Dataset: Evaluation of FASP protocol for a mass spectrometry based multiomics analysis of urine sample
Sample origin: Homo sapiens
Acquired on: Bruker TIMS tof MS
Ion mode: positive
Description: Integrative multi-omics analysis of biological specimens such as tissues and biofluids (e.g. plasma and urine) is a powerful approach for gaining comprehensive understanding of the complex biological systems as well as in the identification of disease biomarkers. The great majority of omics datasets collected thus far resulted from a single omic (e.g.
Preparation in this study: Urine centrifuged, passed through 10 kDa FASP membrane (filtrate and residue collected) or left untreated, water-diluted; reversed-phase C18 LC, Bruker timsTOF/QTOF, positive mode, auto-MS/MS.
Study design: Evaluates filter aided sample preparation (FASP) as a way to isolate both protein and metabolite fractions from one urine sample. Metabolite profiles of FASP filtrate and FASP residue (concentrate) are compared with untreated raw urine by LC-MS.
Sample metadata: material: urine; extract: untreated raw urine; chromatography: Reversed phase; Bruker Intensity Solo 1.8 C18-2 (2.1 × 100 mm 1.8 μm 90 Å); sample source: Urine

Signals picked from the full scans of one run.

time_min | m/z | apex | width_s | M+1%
5.69 | 230.008 | 3.9e3 | 6 | -
5.69 | 551.200 | 2.8e3 | 4 | 30
5.69 | 68.048 | 2.2e3 | 8 | -
5.69 | 368.150 | 2.1e3 | 3 | -
5.70 | 362.150 | 9.5e3 | 8 | -
5.70 | 381.073 | 5.2e3 | 6 | 20
5.70 | 376.118 | 4.0e3 | 6 | 29
5.70 | 233.081 | 3.1e3 | 4 | -
5.70 | 334.156 | 3.1e3 | 7 | -
5.70 | 231.058 | 1.9e3 | 6 | -
5.70 | 284.018 | 1.9e3 | 6 | -
5.70 | 270.075 | 1.8e3 | 6 | -
5.71 | 86.095 | 7.9e3 | 10 | -
5.71 | 183.062 | 5.6e3 | 6 | -
5.71 | 250.107 | 4.8e3 | 4 | -
5.71 | 409.166 | 4.3e3 | 6 | 19
5.71 | 359.091 | 3.6e3 | 7 | -
5.71 | 98.059 | 2.8e3 | 5 | -
5.71 | 366.133 | 2.8e3 | 5 | -
5.71 | 411.133 | 2.4e3 | 6 | 36
5.71 | 150.052 | 2.4e3 | 6 | -
5.71 | 184.094 | 1.9e3 | 6 | -
5.72 | 143.116 | 4.9e3 | 6 | -
5.72 | 204.083 | 3.6e3 | 5 | -
5.72 | 301.045 | 2.4e3 | 6 | -
5.72 | 288.129 | 2.2e3 | 6 | -
5.72 | 449.168 | 2.0e3 | 5 | -
5.72 | 454.150 | 1.9e3 | 6 | -
5.73 | 584.257 | 9.5e3 | 5 | 31
5.73 | 352.098 | 6.8e3 | 6 | 21
5.73 | 176.068 | 2.3e3 | 6 | -
5.73 | 300.176 | 2.0e3 | 5 | -
5.73 | 457.151 | 1.9e3 | 5 | -
5.73 | 228.130 | 1.9e3 | 7 | -
5.74 | 187.141 | 5.1e3 | 5 | -
5.74 | 187.177 | 4.5e3 | 4 | -
5.74 | 60.080 | 2.0e3 | 5 | -
5.74 | 43.017 | 1.9e3 | 6 | -
5.75 | 186.146 | 2.1e3 | 4 | -
5.75 | 232.151 | 1.9e3 | 5 | -
5.76 | 224.125 | 6.9e3 | 7 | -
5.76 | 361.098 | 6.1e3 | 4 | 28
5.76 | 368.140 | 3.5e3 | 6 | -
5.76 | 204.156 | 3.0e3 | 4 | -
5.76 | 261.214 | 2.6e3 | 5 | -
5.76 | 312.142 | 2.1e3 | 4 | -
5.76 | 215.136 | 1.7e3 | 10 | -
5.77 | 133.084 | 3.6e3 | 5 | -
5.77 | 237.156 | 2.9e3 | 4 | -
5.77 | 329.111 | 2.8e3 | 4 | -
5.77 | 387.182 | 2.1e3 | 5 | -
5.77 | 502.062 | 1.9e3 | 5 | 28
5.78 | 816.846 | 7.8e3 | 5 | 85
5.78 | 255.094 | 6.4e3 | 7 | 19
5.78 | 126.053 | 6.1e3 | 7 | 9
5.78 | 288.176 | 3.8e3 | 14 | 24
5.78 | 210.121 | 3.6e3 | 5 | -
5.78 | 238.068 | 3.6e3 | 9 | -
5.78 | 375.181 | 3.5e3 | 7 | -
5.78 | 309.113 | 2.8e3 | 5 | -
5.78 | 298.160 | 2.5e3 | 7 | -
5.78 | 324.149 | 1.8e3 | 8 | -
5.79 | 505.170 | 7.5e3 | 4 | 26
5.79 | 274.161 | 6.1e3 | 5 | -
5.79 | 393.121 | 5.9e3 | 4 | 22
5.79 | 331.095 | 5.3e3 | 6 | 24
5.79 | 368.092 | 4.3e3 | 5 | 24
5.79 | 291.103 | 4.1e3 | 4 | -
5.79 | 238.115 | 3.7e3 | 4 | -
5.79 | 136.060 | 2.9e3 | 5 | -
5.79 | 278.106 | 2.7e3 | 6 | -
5.79 | 328.171 | 2.7e3 | 9 | -
5.79 | 627.136 | 2.4e3 | 4 | 35
5.79 | 69.044 | 2.3e3 | 5 | -
5.79 | 168.111 | 2.3e3 | 5 | -
5.79 | 358.156 | 2.2e3 | 5 | -
5.79 | 286.160 | 2.2e3 | 4 | -
5.79 | 182.041 | 2.0e3 | 5 | -
5.79 | 366.114 | 1.9e3 | 10 | 35
5.79 | 359.139 | 1.8e3 | 10 | -
5.80 | 277.075 | 3.2e3 | 7 | -
5.80 | 517.195 | 2.1e3 | 5 | 27
5.80 | 713.325 | 1.8e3 | 6 | -
5.81 | 342.082 | 5.1e3 | 5 | 21
5.81 | 243.167 | 3.8e3 | 5 | -
5.81 | 357.197 | 3.4e3 | 6 | 36
5.81 | 302.082 | 2.5e3 | 6 | -
5.81 | 378.110 | 2.1e3 | 6 | -
5.81 | 234.074 | 2.1e3 | 10 | -
5.81 | 219.045 | 1.8e3 | 5 | -
5.82 | 375.207 | 5.7e3 | 5 | 29
5.82 | 269.146 | 5.5e3 | 5 | -
5.82 | 277.114 | 4.3e3 | 9 | -
5.82 | 448.187 | 3.5e3 | 5 | 33
5.82 | 176.035 | 3.3e3 | 5 | -
5.82 | 190.084 | 3.2e3 | 5 | -
5.82 | 241.115 | 3.1e3 | 8 | -
5.82 | 472.120 | 3.1e3 | 6 | 34
5.82 | 357.131 | 2.4e3 | 5 | -
5.82 | 351.102 | 2.3e3 | 11 | -
